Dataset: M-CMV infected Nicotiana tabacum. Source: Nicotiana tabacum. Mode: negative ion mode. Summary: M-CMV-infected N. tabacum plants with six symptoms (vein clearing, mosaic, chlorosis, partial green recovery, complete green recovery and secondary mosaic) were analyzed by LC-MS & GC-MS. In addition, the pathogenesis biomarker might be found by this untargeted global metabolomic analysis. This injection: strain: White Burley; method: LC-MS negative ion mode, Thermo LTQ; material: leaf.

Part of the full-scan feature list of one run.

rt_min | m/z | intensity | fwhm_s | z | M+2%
1.00 | 222.1 | 2.8e3 | 8 | - | -
1.01 | 327.2 | 3.0e3 | 3 | 1 | -
1.03 | 243.0 | 2.0e3 | 2 | - | -
1.04 | 342.2 | 1.5e3 | 4 | - | -
1.04 | 320.1 | 1.2e3 | 2 | - | -
1.05 | 253.0 | 3.2e3 | 4 | - | -
1.05 | 277.1 | 1.4e3 | 5 | 1 | -
1.05 | 172.0 | 3.9e3 | 3 | - | -
1.05 | 271.1 | 1.9e3 | 2 | - | -
1.06 | 267.0 | 2.5e3 | 3 | - | -
1.07 | 303.0 | 4.4e3 | 3 | 1 | -
1.07 | 477.2 | 4.0e3 | 2 | 1 | 22
1.07 | 268.9 | 3.6e3 | 3 | - | -
1.07 | 312.6 | 3.5e3 | 2 | - | -
1.07 | 359.1 | 2.2e3 | 2 | 1 | -
1.07 | 190.3 | 2.0e3 | 5 | - | -
1.07 | 401.1 | 1.9e3 | 2 | - | -
1.07 | 493.3 | 1.6e3 | 1 | 1 | -
1.07 | 235.0 | 1.5e3 | 2 | - | -
1.07 | 338.2 | 1.4e3 | 1 | 1 | -
1.07 | 535.2 | 1.3e3 | 3 | - | -
1.07 | 417.1 | 1.1e3 | 3 | 1 | -
1.07 | 551.4 | 9.3e2 | 3 | 1 | -
1.07 | 537.2 | 8.4e2 | 2 | - | -
1.08 | 212.1 | 2.1e3 | 3 | - | -
1.08 | 215.0 | 2.0e3 | 2 | - | -
1.08 | 403.1 | 1.5e3 | 3 | 1 | -
1.08 | 268.2 | 1.4e3 | 3 | - | -
1.08 | 402.1 | 1.0e3 | 2 | - | -
1.08 | 302.2 | 8.4e2 | 2 | - | -
1.09 | 202.0 | 4.0e3 | 2 | - | -
1.09 | 245.0 | 2.1e3 | 2 | - | -
1.09 | 206.0 | 2.0e3 | 3 | - | -
1.09 | 308.0 | 9.3e2 | 3 | - | -
1.09 | 942.4 | 8.4e2 | 2 | - | -
1.11 | 373.1 | 5.5e3 | 2 | 1 | 8
1.12 | 297.1 | 2.3e3 | 2 | - | -
1.13 | 989.2 | 2.1e3 | 3 | - | -
1.14 | 439.2 | 1.9e3 | 2 | 1 | -
1.14 | 503.2 | 1.8e3 | 2 | 1 | -
1.14 | 341.1 | 1.7e3 | 2 | - | -
1.14 | 259.1 | 1.6e3 | 4 | - | -
1.14 | 160.2 | 1.4e3 | 9 | - | -
1.15 | 605.1 | 9.9e2 | 3 | - | -
1.16 | 257.1 | 1.3e3 | 4 | - | -
1.16 | 291.0 | 1.0e3 | 2 | - | -
1.16 | 314.0 | 8.3e2 | 3 | - | -
1.17 | 100.1 | 4.9e3 | 14 | - | -
1.17 | 267.1 | 3.8e3 | 3 | - | -
1.17 | 609.2 | 1.4e3 | 1 | - | -
1.17 | 357.1 | 8.7e2 | 2 | - | -
1.18 | 203.1 | 6.9e3 | 2 | - | -
1.18 | 173.1 | 4.2e3 | 2 | - | -
1.18 | 188.2 | 3.7e3 | 2 | - | -
1.18 | 107.9 | 3.3e3 | 3 | - | -
1.18 | 217.0 | 3.2e3 | 2 | - | -
1.18 | 216.1 | 3.2e3 | 2 | - | -
1.18 | 365.2 | 2.7e3 | 3 | - | -
1.18 | 313.1 | 1.5e3 | 3 | - | -
1.18 | 308.6 | 1.4e3 | 4 | - | -
1.18 | 346.2 | 1.2e3 | 2 | - | -
1.18 | 495.8 | 9.5e2 | 1 | - | -
1.18 | 435.3 | 8.9e2 | 3 | - | -
1.18 | 464.6 | 8.6e2 | 2 | - | -
1.18 | 279.8 | 3.1e3 | 2 | - | -
1.18 | 279.1 | 2.6e3 | 2 | - | -
1.18 | 317.4 | 1.9e3 | 2 | - | -
1.18 | 437.2 | 1.6e3 | 2 | 1 | -
1.18 | 295.1 | 1.2e3 | 2 | - | -
1.18 | 258.1 | 1.2e3 | 2 | - | -
1.18 | 359.2 | 9.1e2 | 6 | - | -
1.19 | 225.9 | 5.5e3 | 2 | - | -
1.19 | 229.9 | 2.5e3 | 2 | - | -
1.19 | 237.8 | 2.4e3 | 5 | - | -
1.19 | 228.0 | 1.7e3 | 3 | - | -
1.19 | 371.1 | 1.2e3 | 2 | 1 | -
1.19 | 389.0 | 9.5e2 | 4 | - | -
1.19 | 552.4 | 8.5e2 | 2 | - | -
1.19 | 377.1 | 8.5e2 | 3 | - | -
1.21 | 281.2 | 1.8e3 | 6 | - | -
1.22 | 182.0 | 2.2e3 | 6 | - | -
1.22 | 278.2 | 1.2e3 | 7 | - | -
1.22 | 240.0 | 9.9e2 | 7 | - | -
1.23 | 302.1 | 1.2e3 | 5 | - | -
1.23 | 467.3 | 1.1e3 | 2 | - | -
1.24 | 329.2 | 1.7e3 | 5 | - | -
1.24 | 281.9 | 1.4e3 | 4 | - | -
1.24 | 341.3 | 1.2e3 | 4 | - | -
1.24 | 196.0 | 1.1e3 | 3 | - | -
1.25 | 304.8 | 9.3e2 | 3 | - | -
1.26 | 610.2 | 2.9e3 | 2 | - | -
1.26 | 409.2 | 2.7e3 | 2 | 1 | -
1.26 | 304.3 | 1.2e3 | 7 | - | -
1.27 | 503.0 | 3.5e3 | 3 | 1 | 12
1.27 | 285.3 | 1.4e3 | 3 | - | -
1.27 | 396.5 | 1.3e3 | 3 | - | -
1.27 | 459.0 | 2.3e3 | 1 | 1 | -
1.27 | 373.2 | 1.7e3 | 3 | - | -
1.27 | 397.0 | 1.2e3 | 4 | - | -
1.27 | 383.1 | 1.1e3 | 7 | - | -
1.28 | 216.2 | 1.2e3 | 4 | - | -
1.29 | 297.1 | 6.2e3 | 2 | 1 | -
1.29 | 173.1 | 4.3e3 | 2 | 1 | -
1.29 | 217.0 | 3.4e3 | 3 | - | -
1.29 | 912.3 | 1.3e3 | 1 | 1 | 27
1.30 | 208.0 | 7.1e3 | 2 | - | -
1.30 | 610.1 | 1.8e3 | 1 | - | -
1.30 | 467.2 | 1.4e3 | 1 | 1 | -
1.30 | 314.2 | 8.3e2 | 4 | - | -
1.31 | 323.1 | 1.0e3 | 2 | - | -
1.32 | 170.1 | 4.0e3 | 3 | - | -
1.32 | 462.2 | 1.1e3 | 2 | - | -
1.32 | 188.0 | 3.0e3 | 3 | - | -
1.32 | 344.2 | 9.3e2 | 2 | - | -
1.33 | 500.3 | 3.1e3 | 2 | - | -
1.33 | 611.2 | 2.6e3 | 3 | - | -
1.33 | 236.4 | 1.5e3 | 4 | - | -
1.33 | 353.1 | 1.3e3 | 2 | - | -
1.33 | 247.0 | 1.1e3 | 4 | - | -
1.34 | 142.0 | 3.3e3 | 2 | - | -
1.34 | 361.2 | 2.4e3 | 2 | - | -
1.34 | 421.2 | 1.2e3 | 2 | - | -
1.35 | 311.2 | 2.3e3 | 2 | 1 | -
1.35 | 358.2 | 9.3e2 | 4 | - | -
1.36 | 345.1 | 2.1e3 | 2 | - | -
1.36 | 291.2 | 2.0e3 | 2 | - | -
1.36 | 411.1 | 1.5e3 | 2 | 1 | 23
1.36 | 286.5 | 5.6e3 | 3 | - | -
1.36 | 261.0 | 2.3e3 | 2 | - | -
1.36 | 433.3 | 1.4e3 | 2 | 1 | -
1.36 | 234.2 | 1.4e3 | 2 | - | -
1.36 | 581.2 | 1.1e3 | 3 | - | -
1.37 | 286.2 | 6.4e3 | 3 | - | -
1.37 | 289.0 | 6.1e3 | 2 | - | -
1.37 | 342.8 | 5.5e3 | 3 | - | -
1.37 | 509.3 | 3.9e3 | 2 | 1 | 24
1.37 | 525.2 | 3.7e3 | 3 | - | -
1.37 | 643.1 | 3.1e3 | 2 | 1 | -
1.37 | 327.0 | 3.1e3 | 1 | 1 | -
1.37 | 290.0 | 2.3e3 | 3 | - | -
1.37 | 715.2 | 1.6e3 | 2 | 1 | -
1.37 | 288.0 | 1.1e3 | 4 | - | -
1.37 | 630.9 | 1.0e3 | 2 | - | -
1.37 | 337.1 | 1.0e3 | 3 | - | -
1.37 | 224.0 | 1.0e3 | 5 | - | -
1.37 | 888.6 | 9.9e2 | 2 | - | -
1.38 | 304.2 | 4.0e3 | 2 | - | -
1.38 | 303.1 | 1.6e3 | 3 | - | -
1.38 | 533.3 | 1.4e3 | 2 | - | -
1.38 | 415.2 | 1.2e3 | 2 | 1 | -
1.38 | 768.9 | 8.3e2 | 4 | - | -
1.39 | 281.1 | 4.6e3 | 2 | - | -
1.39 | 267.0 | 3.5e3 | 2 | - | -
1.39 | 205.0 | 3.4e3 | 4 | - | -
1.39 | 376.4 | 2.2e3 | 2 | - | -
1.39 | 374.2 | 1.9e3 | 2 | - | -
1.39 | 251.0 | 1.4e3 | 3 | - | -
1.39 | 294.9 | 1.1e3 | 2 | - | -
1.39 | 294.1 | 8.2e2 | 3 | - | -
1.39 | 195.0 | 4.9e3 | 4 | - | -
1.39 | 192.0 | 3.2e3 | 5 | - | -
1.39 | 419.2 | 2.2e3 | 2 | 1 | -
1.39 | 319.2 | 2.0e3 | 2 | - | -
1.39 | 309.1 | 1.5e3 | 2 | - | -
1.39 | 324.2 | 1.4e3 | 3 | - | -
1.39 | 206.1 | 1.2e3 | 6 | - | -
1.39 | 264.1 | 1.0e3 | 4 | - | -
1.40 | 236.3 | 1.6e3 | 2 | - | -
1.40 | 323.3 | 1.5e3 | 4 | - | -
1.40 | 202.0 | 1.3e3 | 3 | - | -
1.40 | 301.2 | 1.0e3 | 2 | - | -
1.41 | 160.1 | 1.5e3 | 4 | - | -
1.42 | 341.1 | 6.1e3 | 2 | 1 | -
1.42 | 323.1 | 2.4e3 | 2 | - | -
1.42 | 727.4 | 1.2e3 | 1 | 1 | -
1.43 | 437.0 | 6.5e3 | 1 | 1 | 20
1.43 | 193.0 | 4.9e3 | 4 | - | -
1.43 | 194.1 | 1.6e3 | 8 | - | -
1.43 | 281.1 | 4.6e3 | 2 | - | -
1.43 | 235.0 | 1.9e3 | 4 | - | -
1.43 | 337.0 | 1.0e3 | 3 | - | -
1.43 | 258.0 | 8.9e2 | 3 | - | -
1.44 | 280.1 | 3.4e3 | 2 | - | -
1.44 | 293.1 | 2.3e3 | 4 | - | -
1.45 | 210.1 | 3.5e3 | 2 | - | -
1.45 | 382.1 | 1.7e3 | 1 | - | -
1.45 | 140.0 | 1.4e3 | 3 | - | -
1.45 | 384.2 | 8.6e2 | 2 | - | -
1.45 | 388.4 | 8.4e2 | 7 | - | -
1.46 | 142.1 | 5.9e3 | 2 | - | -
1.46 | 386.1 | 1.3e3 | 3 | - | -
1.46 | 477.3 | 1.1e3 | 2 | 1 | -
1.46 | 82.4 | 1.1e3 | 3 | - | -
1.46 | 547.4 | 1.0e3 | 2 | - | -
1.46 | 271.1 | 9.9e2 | 2 | - | -
1.46 | 327.1 | 9.7e2 | 2 | - | -
1.46 | 207.0 | 5.3e3 | 2 | - | -
1.46 | 343.2 | 1.7e3 | 2 | - | -
1.46 | 240.1 | 1.5e3 | 2 | - | -
1.47 | 216.0 | 6.9e3 | 1 | - | -
1.47 | 249.2 | 1.7e3 | 7 | - | -
1.47 | 325.2 | 1.6e3 | 2 | - | -
1.47 | 277.1 | 1.3e3 | 3 | - | -
1.47 | 433.2 | 1.1e3 | 1 | - | -
1.48 | 301.2 | 5.9e3 | 2 | 1 | -
1.48 | 124.9 | 5.4e3 | 2 | - | -
1.48 | 206.1 | 5.3e3 | 2 | - | -
1.49 | 515.2 | 7.4e3 | 1 | - | -
1.49 | 353.0 | 3.8e3 | 2 | 1 | -
1.49 | 576.8 | 2.8e3 | 2 | 1 | -
1.49 | 305.1 | 2.8e3 | 2 | - | -
1.50 | 548.3 | 1.5e3 | 3 | 1 | -
1.50 | 321.1 | 1.4e3 | 2 | - | -
1.50 | 634.2 | 1.3e3 | 3 | 1 | -
1.51 | 293.1 | 2.4e3 | 2 | - | -
1.51 | 347.0 | 1.7e3 | 2 | - | -
1.51 | 279.2 | 1.4e3 | 2 | - | -
1.51 | 335.2 | 1.3e3 | 2 | - | -
1.51 | 323.3 | 1.3e3 | 5 | - | -
1.51 | 348.0 | 1.0e3 | 3 | - | -
1.51 | 373.2 | 1.0e3 | 2 | - | -
1.51 | 245.0 | 3.6e3 | 2 | - | -
1.51 | 307.1 | 2.0e3 | 2 | - | -
1.51 | 188.1 | 1.5e3 | 3 | - | -
1.51 | 345.1 | 1.4e3 | 2 | - | -
1.52 | 296.2 | 9.7e2 | 2 | - | -
1.52 | 383.2 | 8.9e2 | 2 | - | -
1.53 | 257.1 | 5.1e3 | 2 | 1 | -
1.53 | 309.1 | 1.0e3 | 3 | - | -
1.54 | 267.1 | 3.8e3 | 2 | 1 | -
1.54 | 367.2 | 1.6e3 | 3 | - | -
1.55 | 250.1 | 2.5e3 | 2 | - | -
1.55 | 502.3 | 1.8e3 | 1 | - | -
1.55 | 359.2 | 1.1e3 | 4 | - | -
1.55 | 343.2 | 1.5e3 | 3 | - | -
1.55 | 261.0 | 1.5e3 | 1 | - | -
1.55 | 508.3 | 1.1e3 | 2 | - | -
1.55 | 499.3 | 8.2e2 | 2 | - | -
1.56 | 368.8 | 2.4e3 | 3 | - | -
1.56 | 382.2 | 1.7e3 | 2 | - | -
1.56 | 423.3 | 1.2e3 | 5 | - | -
1.57 | 419.1 | 2.2e3 | 2 | 1 | -
1.57 | 727.3 | 2.0e3 | 2 | 1 | 20
1.57 | 351.1 | 1.5e3 | 5 | - | -
1.57 | 465.1 | 8.5e2 | 1 | - | -
1.59 | 295.2 | 1.1e3 | 4 | - | -
1.59 | 362.1 | 4.9e3 | 2 | 1 | 10
1.59 | 339.1 | 4.4e3 | 3 | - | -
1.59 | 550.8 | 1.9e3 | 3 | 1 | -
1.59 | 621.2 | 1.3e3 | 2 | 1 | 21
1.59 | 416.9 | 9.9e2 | 4 | - | -
1.59 | 319.4 | 8.6e2 | 10 | - | -
1.59 | 361.1 | 8.2e2 | 3 | - | -
1.60 | 269.1 | 5.2e3 | 2 | - | -
1.60 | 180.0 | 4.9e3 | 2 | - | -
1.60 | 434.8 | 4.9e3 | 2 | 1 | 17
1.60 | 355.1 | 4.7e3 | 2 | - | -
1.60 | 170.0 | 3.0e3 | 2 | - | -
1.60 | 383.0 | 2.1e3 | 2 | - | -
1.60 | 331.9 | 1.9e3 | 1 | - | -
1.60 | 432.8 | 1.8e3 | 2 | - | -
1.60 | 268.1 | 1.8e3 | 1 | - | -
1.60 | 335.0 | 1.7e3 | 3 | 1 | -
1.60 | 321.1 | 1.5e3 | 2 | 1 | -
1.60 | 593.1 | 1.1e3 | 3 | 1 | -
1.60 | 327.2 | 1.0e3 | 2 | - | -
1.60 | 341.1 | 8.5e2 | 2 | - | -
1.61 | 261.1 | 5.8e3 | 3 | - | -
1.61 | 260.5 | 1.0e3 | 5 | - | -
1.61 | 304.5 | 1.0e3 | 3 | - | -
1.62 | 414.7 | 3.9e3 | 2 | 1 | -
1.62 | 176.1 | 3.1e3 | 2 | - | -
1.62 | 175.0 | 2.4e3 | 3 | - | -
1.62 | 262.0 | 2.1e3 | 2 | - | -
1.62 | 217.1 | 2.1e3 | 4 | - | -
1.62 | 377.1 | 1.4e3 | 2 | 1 | -
1.63 | 373.1 | 4.0e3 | 3 | 1 | -
1.63 | 421.1 | 1.6e3 | 2 | - | -
1.63 | 380.3 | 1.6e3 | 2 | - | -
1.63 | 257.1 | 2.9e3 | 2 | - | -
1.63 | 666.4 | 2.4e3 | 2 | 1 | 17
1.63 | 263.1 | 1.8e3 | 2 | - | -
1.63 | 281.1 | 1.6e3 | 3 | - | -
1.63 | 196.0 | 1.1e3 | 5 | - | -
1.64 | 229.1 | 2.5e3 | 2 | - | -
1.64 | 325.1 | 1.4e3 | 2 | 1 | -
1.64 | 379.2 | 1.1e3 | 2 | - | -
1.64 | 289.0 | 9.8e2 | 2 | - | -
1.65 | 110.1 | 1.3e3 | 4 | - | -
1.66 | 291.1 | 2.3e3 | 2 | - | -
1.67 | 357.2 | 5.8e3 | 2 | 1 | -
1.67 | 367.3 | 1.7e3 | 2 | 1 | -
1.67 | 212.0 | 1.2e3 | 5 | - | -
1.67 | 418.9 | 1.1e3 | 3 | - | -
1.67 | 356.1 | 1.0e3 | 2 | - | -
1.67 | 424.2 | 2.3e3 | 2 | 1 | -
1.68 | 309.1 | 7.2e3 | 1 | 1 | 11
1.68 | 473.3 | 6.1e3 | 2 | 1 | -
1.68 | 154.0 | 3.2e3 | 2 | - | -
1.68 | 352.2 | 3.0e3 | 2 | - | -
1.68 | 266.2 | 2.5e3 | 2 | - | -
1.68 | 267.1 | 1.5e3 | 2 | - | -
1.68 | 228.1 | 1.4e3 | 3 | - | -
1.68 | 317.3 | 1.0e3 | 7 | - | -
1.68 | 391.2 | 1.0e3 | 5 | 1 | -
1.68 | 743.4 | 9.0e2 | 2 | - | -
1.69 | 430.2 | 5.6e3 | 2 | - | -
1.69 | 222.0 | 1.1e3 | 5 | - | -
1.69 | 300.3 | 1.1e3 | 3 | - | -
1.69 | 345.2 | 8.9e2 | 5 | - | -
1.70 | 369.2 | 3.1e3 | 2 | - | -
1.70 | 86.1 | 1.9e3 | 22 | - | -
1.70 | 304.1 | 1.8e3 | 2 | - | -
1.70 | 206.2 | 9.2e2 | 9 | - | -
1.71 | 251.1 | 3.8e3 | 1 | - | -
1.71 | 529.3 | 3.5e3 | 2 | - | -
1.71 | 571.3 | 3.2e3 | 2 | 1 | 9
1.71 | 384.2 | 2.4e3 | 2 | - | -
1.71 | 433.2 | 1.7e3 | 2 | - | -
1.71 | 244.1 | 1.6e3 | 2 | - | -
1.71 | 216.2 | 1.1e3 | 2 | - | -
1.71 | 367.2 | 2.9e3 | 2 | - | -
1.71 | 272.1 | 1.4e3 | 2 | - | -
1.71 | 928.0 | 9.1e2 | 3 | - | -
1.72 | 393.2 | 8.8e2 | 2 | - | -
1.73 | 222.7 | 4.4e3 | 13 | 1 | -
1.73 | 355.0 | 4.2e3 | 2 | 1 | -
1.73 | 351.1 | 2.4e3 | 2 | - | -
1.73 | 190.1 | 2.2e3 | 5 | - | -
1.73 | 228.1 | 1.5e3 | 2 | - | -
1.73 | 666.4 | 8.6e2 | 5 | - | -
1.74 | 201.1 | 2.6e3 | 2 | - | -
1.74 | 96.1 | 1.6e3 | 11 | - | -
1.74 | 202.1 | 8.5e2 | 2 | - | -
1.75 | 217.1 | 4.2e3 | 2 | - | -
1.75 | 301.0 | 2.9e3 | 2 | - | -
1.75 | 111.1 | 2.7e3 | 11 | - | -
1.75 | 429.1 | 2.3e3 | 2 | - | -
1.75 | 333.2 | 1.4e3 | 2 | - | -
1.75 | 246.2 | 1.2e3 | 6 | - | -
1.75 | 657.0 | 1.2e3 | 2 | - | -
1.76 | 187.0 | 5.1e3 | 2 | - | -
1.76 | 230.9 | 5.0e3 | 2 | - | -
1.76 | 230.1 | 1.8e3 | 2 | - | -
1.76 | 515.3 | 1.8e3 | 2 | 1 | -
1.76 | 435.1 | 1.2e3 | 3 | - | -
1.76 | 403.2 | 1.2e3 | 2 | - | -
1.76 | 337.2 | 1.0e3 | 4 | - | -
1.77 | 385.1 | 4.3e3 | 2 | 1 | -
1.77 | 339.1 | 2.9e3 | 3 | 1 | -
1.77 | 443.2 | 9.0e2 | 4 | - | -
1.78 | 447.2 | 4.5e3 | 2 | 1 | -
1.78 | 222.1 | 1.3e3 | 2 | - | -
1.78 | 296.5 | 9.0e2 | 3 | - | -
1.78 | 274.8 | 8.5e2 | 2 | - | -
1.79 | 293.1 | 2.4e3 | 4 | - | -
1.79 | 431.2 | 9.9e2 | 6 | - | -
1.80 | 262.1 | 1.8e3 | 3 | - | -
1.80 | 263.1 | 1.8e3 | 3 | - | -
1.80 | 306.6 | 9.2e2 | 3 | - | -
1.80 | 258.2 | 7.3e3 | 2 | 1 | -
1.80 | 379.2 | 1.3e3 | 3 | - | -
1.80 | 245.0 | 1.3e3 | 4 | - | -
1.80 | 370.2 | 1.2e3 | 3 | - | -
1.81 | 317.1 | 3.6e3 | 1 | - | -
1.81 | 361.3 | 1.1e3 | 3 | - | -
1.81 | 389.2 | 1.1e3 | 4 | 1 | -
1.82 | 504.2 | 6.5e3 | 2 | 1 | 11
1.82 | 287.1 | 2.6e3 | 2 | - | -
1.82 | 236.5 | 2.1e3 | 5 | - | -
1.83 | 572.2 | 1.5e3 | 1 | - | -
1.83 | 327.1 | 8.4e2 | 4 | - | -
1.84 | 385.2 | 3.5e3 | 2 | - | -
1.84 | 428.9 | 3.0e3 | 3 | 1 | -
1.84 | 429.3 | 1.5e3 | 4 | - | -
1.84 | 296.2 | 1.1e3 | 3 | - | -
1.85 | 243.0 | 3.2e3 | 2 | - | -
1.85 | 313.2 | 1.4e3 | 2 | - | -
1.85 | 381.2 | 1.2e3 | 3 | - | -
1.85 | 473.4 | 1.0e3 | 4 | - | -
1.85 | 421.1 | 9.7e2 | 2 | - | -
1.86 | 387.2 | 1.1e3 | 6 | - | -
1.86 | 301.1 | 1.1e3 | 2 | - | -
1.86 | 314.2 | 8.4e2 | 4 | - | -
1.87 | 299.1 | 1.6e3 | 4 | - | -
1.87 | 295.1 | 1.5e3 | 2 | - | -
1.87 | 305.2 | 1.2e3 | 3 | - | -
1.88 | 155.1 | 3.5e3 | 2 | - | -
1.88 | 329.1 | 2.6e3 | 2 | - | -
1.88 | 311.2 | 2.0e3 | 2 | - | -
1.88 | 303.0 | 1.8e3 | 2 | - | -
1.89 | 504.3 | 4.3e3 | 2 | 1 | -
1.89 | 232.1 | 2.8e3 | 2 | - | -
1.89 | 434.2 | 1.4e3 | 2 | - | -
1.89 | 304.1 | 8.7e2 | 3 | - | -
1.89 | 345.1 | 5.8e3 | 2 | 1 | 13
1.89 | 359.3 | 8.7e2 | 7 | - | -
1.90 | 337.2 | 4.7e3 | 2 | - | -
1.90 | 509.2 | 2.0e3 | 3 | 1 | -
1.91 | 315.1 | 7.5e3 | 2 | 1 | 18
